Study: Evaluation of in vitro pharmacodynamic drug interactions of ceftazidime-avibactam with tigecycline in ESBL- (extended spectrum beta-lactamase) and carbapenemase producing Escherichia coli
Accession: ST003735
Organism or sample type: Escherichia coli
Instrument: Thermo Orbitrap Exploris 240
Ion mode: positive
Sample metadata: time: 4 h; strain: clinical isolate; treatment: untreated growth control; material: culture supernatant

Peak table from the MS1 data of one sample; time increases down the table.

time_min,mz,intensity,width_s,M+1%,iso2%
0.84,473.2753,2.2e6,4,-,-
0.84,158.1173,2.1e6,8,-,-
0.84,552.3748,1.9e6,5,-,-
0.84,368.2539,1.2e6,4,-,-
0.84,301.2118,1.1e6,5,-,-
0.84,425.2755,1.0e6,5,-,-
0.84,261.1594,1.0e6,5,-,-
0.84,358.3675,9.5e5,4,-,-
0.84,381.2145,7.8e5,8,-,-
0.84,402.2380,6.9e5,5,-,-
0.84,386.2283,6.8e5,6,-,-
0.84,378.2380,6.3e5,5,-,-
0.84,370.2334,5.6e5,6,-,-
0.85,257.1857,4.4e6,10,-,-
0.85,392.2539,3.8e6,4,20,-
0.85,229.1002,2.8e6,7,-,-
0.85,471.2809,2.8e6,5,-,-
0.85,193.1697,1.5e6,8,-,-
0.85,324.1914,1.3e6,12,-,-
0.85,288.2893,1.3e6,3,-,-
0.85,385.2442,1.2e6,8,-,-
0.85,553.8005,1.2e6,6,59,-
0.85,442.2655,1.1e6,4,-,-
0.85,287.1962,1.0e6,8,-,-
0.85,582.3241,1.0e6,4,-,-
0.85,408.2488,1.0e6,5,-,-
0.85,683.3713,8.8e5,3,-,-
0.85,417.2162,8.4e5,6,-,-
0.85,879.4552,8.1e5,4,-,-
0.85,454.2656,7.4e5,6,-,-
0.85,721.3863,7.3e5,3,-,-
0.85,344.2081,5.6e5,10,-,-
0.85,144.1017,5.4e5,12,-,-
0.85,388.2075,5.2e5,3,-,-
0.87,100.0754,3.2e6,5,-,-
0.87,498.3029,1.2e6,5,-,-
0.87,429.2704,1.2e6,8,-,-
0.87,553.3328,1.1e6,5,-,-
0.87,511.2868,9.7e5,6,-,-
0.87,612.3342,7.6e5,5,-,-
0.90,303.2136,1.3e6,8,-,-
0.90,489.2367,1.0e6,13,29,-
0.90,610.3190,5.3e5,9,-,-
0.92,120.0805,1.1e6,38,-,-
0.92,527.2817,1.1e6,9,30,-
0.92,376.2550,8.4e5,9,-,-
0.93,118.0861,4.5e6,30,-,-
0.93,415.2547,4.2e6,11,23,-
0.93,191.1540,3.1e6,11,11,-
0.93,497.2711,3.0e6,8,26,-
0.93,411.2598,2.2e6,10,22,-
0.93,374.2282,1.9e6,16,22,-
0.93,364.1838,1.5e6,7,18,-
0.93,243.1489,8.9e5,9,-,-
0.93,397.2441,7.9e5,12,-,-
0.93,433.2419,6.9e5,6,-,-
0.93,519.2535,6.2e5,8,-,-
0.93,571.4168,6.0e5,7,-,-
0.93,657.4164,5.6e5,9,-,-
0.95,227.1388,3.1e6,14,12,-
0.95,463.2885,2.9e6,7,27,-
0.95,479.2624,1.4e6,10,26,-
0.95,371.2284,1.3e6,14,18,-
0.95,321.1805,1.2e6,9,-,-
0.95,440.2498,9.4e5,9,-,-
0.95,291.1699,9.2e5,13,-,-
0.95,183.1126,6.6e5,18,-,-
0.95,165.1384,6.3e5,10,-,-
0.95,179.1540,6.3e5,11,-,-
0.95,156.1017,5.2e5,8,-,-
0.96,255.1700,3.4e6,7,15,-
0.96,376.1862,3.1e6,7,-,-
0.96,479.2970,2.0e6,14,27,-
0.96,584.3280,2.0e6,5,-,-
0.96,270.1922,1.8e6,15,-,-
0.96,259.1649,1.7e6,7,-,-
0.96,318.2019,1.6e6,15,-,-
0.96,213.1231,1.5e6,18,-,-
0.96,360.1583,1.2e6,7,-,-
0.96,328.1864,8.6e5,7,-,-
0.96,380.1578,7.5e5,9,-,-
0.96,261.1268,6.0e5,13,-,-
0.96,570.3239,5.7e5,9,-,-
0.96,312.1914,5.1e5,19,-,-
0.98,366.2358,5.6e6,11,20,-
0.98,243.1337,4.2e6,6,11,-
0.98,485.2600,2.5e6,4,-,-
0.98,340.1863,1.9e6,6,-,-
0.98,261.1229,1.8e6,17,-,-
0.98,660.4727,1.4e6,12,-,-
0.98,360.1914,1.2e6,20,19,-
0.98,449.2730,8.8e5,10,-,-
0.98,225.1231,8.0e5,13,-,-
0.98,247.1108,7.5e5,18,-,-
0.98,584.3645,6.9e5,9,-,-
0.98,243.1893,6.5e5,19,-,-
0.98,675.4638,5.9e5,10,-,-
0.98,326.1706,5.6e5,15,-,-
0.99,683.4691,4.1e6,6,40,-
0.99,782.5372,3.2e6,6,-,-
0.99,471.2445,2.9e6,6,23,-
0.99,586.3801,2.7e6,13,40,-
0.99,376.2226,2.6e6,7,23,-
0.99,199.1802,2.4e6,7,12,-
0.99,709.4823,2.2e6,6,37,-
0.99,707.4664,1.2e6,6,47,-
0.99,412.2226,1.0e6,7,-,-
0.99,558.3276,9.7e5,7,29,-
0.99,183.1490,8.7e5,14,-,-
0.99,770.5373,8.6e5,4,37,-
0.99,201.1231,8.1e5,10,-,-
0.99,585.4326,7.5e5,7,-,-
0.99,570.3485,6.1e5,11,-,-
0.99,189.1020,6.0e5,7,-,-
0.99,468.2448,5.9e5,4,-,-
1.01,669.4533,6.2e6,6,37,-
1.01,588.4320,5.6e6,5,31,6
1.01,289.1542,3.9e6,6,19,-
1.01,382.2098,3.3e6,11,18,-
1.01,330.2382,2.8e6,7,18,-
1.01,183.0914,2.5e6,39,-,-
1.01,360.2125,2.2e6,15,21,-
1.01,181.0969,2.2e6,22,11,-
1.01,364.2202,1.6e6,12,18,-
1.01,754.5055,1.6e6,7,-,-
1.01,316.1288,1.3e6,8,-,-
1.01,185.1646,1.3e6,14,-,-
1.01,505.3013,1.2e6,7,-,-
1.01,346.2606,1.2e6,7,-,-
1.01,780.5211,1.1e6,6,43,-
1.01,766.5053,1.0e6,9,-,-
1.01,151.1227,9.3e5,14,-,-
1.01,477.2466,7.8e5,16,-,-
1.01,588.3415,7.7e5,6,-,-
1.01,295.1106,7.3e5,6,-,-
1.01,300.1549,6.9e5,9,-,-
1.01,586.4166,6.7e5,4,-,-
1.01,228.4167,5.7e5,16,-,-
1.01,243.1701,5.4e5,17,-,-
1.02,655.4376,4.4e6,6,36,-
1.02,199.1075,4.3e6,20,9,-
1.02,659.4693,3.9e6,13,-,-
1.02,510.3280,3.9e6,9,27,-
1.02,657.4536,3.9e6,11,30,-
1.02,461.2729,2.0e6,13,23,-
1.02,693.4511,1.8e6,5,34,-
1.02,489.2734,1.6e6,5,28,-
1.02,572.4008,1.5e6,14,31,-
1.02,380.1941,1.1e6,12,-,-
1.02,445.3016,9.2e5,6,-,-
1.02,740.4901,9.0e5,7,42,-
1.02,548.2835,7.8e5,10,-,-
1.02,679.4362,7.2e5,9,-,-
1.02,620.3641,7.0e5,12,40,-
1.02,337.2229,6.9e5,17,-,-
1.02,435.2574,6.9e5,10,-,-
1.02,574.4168,6.8e5,7,-,-
1.02,677.4201,5.7e5,12,-,-
1.02,228.4178,5.5e5,17,-,-
1.02,622.4160,5.1e5,7,-,-
1.04,242.1861,3.9e6,19,-,-
1.04,326.2070,3.8e6,23,21,8
1.04,350.2044,2.3e6,13,-,-
1.04,394.2333,2.2e6,19,23,-
1.04,532.3098,1.5e6,10,24,-
1.04,366.1786,1.3e6,15,-,-
1.04,104.0704,1.2e6,142,-,-
1.04,681.4509,1.2e6,11,38,-
1.04,171.1490,9.3e5,20,-,-
1.04,246.1825,7.6e5,10,-,-
1.04,414.2345,7.3e5,15,-,-
1.04,536.3047,6.6e5,6,-,-
1.04,268.1289,6.4e5,10,-,-
1.04,169.0969,6.1e5,20,-,-
1.06,314.2070,4.1e6,20,16,-
1.06,332.2176,3.9e6,20,16,-
1.06,643.4378,3.7e6,8,41,-
1.06,199.1439,2.7e6,11,9,-
1.06,338.2045,2.7e6,12,21,-
1.06,560.4008,2.4e6,10,30,-
1.06,336.1914,1.5e6,21,-,-
1.06,354.1785,1.4e6,18,-,-
1.06,631.4378,1.1e6,8,28,-
1.06,378.2132,1.0e6,21,-,-
1.06,263.1423,8.8e5,14,-,-
1.06,641.4222,8.0e5,7,-,-
1.06,665.4196,7.8e5,6,31,-
1.06,653.4201,6.1e5,8,32,-
1.06,629.4222,5.4e5,7,-,-
1.07,90.0548,2.4e6,41,-,-
1.09,211.1075,6.2e5,21,-,-
1.10,302.2071,5.3e5,19,-,-
1.12,544.3697,8.9e5,13,-,-
1.13,88.1119,8.8e5,31,-,-
1.19,155.0813,1.7e6,20,9,-
1.19,172.0966,7.0e5,38,-,-
1.33,130.0860,8.3e5,92,-,-
1.36,594.3969,5.9e5,26,38,-
1.38,304.2995,3.6e6,30,23,-
1.39,147.1126,9.6e5,90,-,-
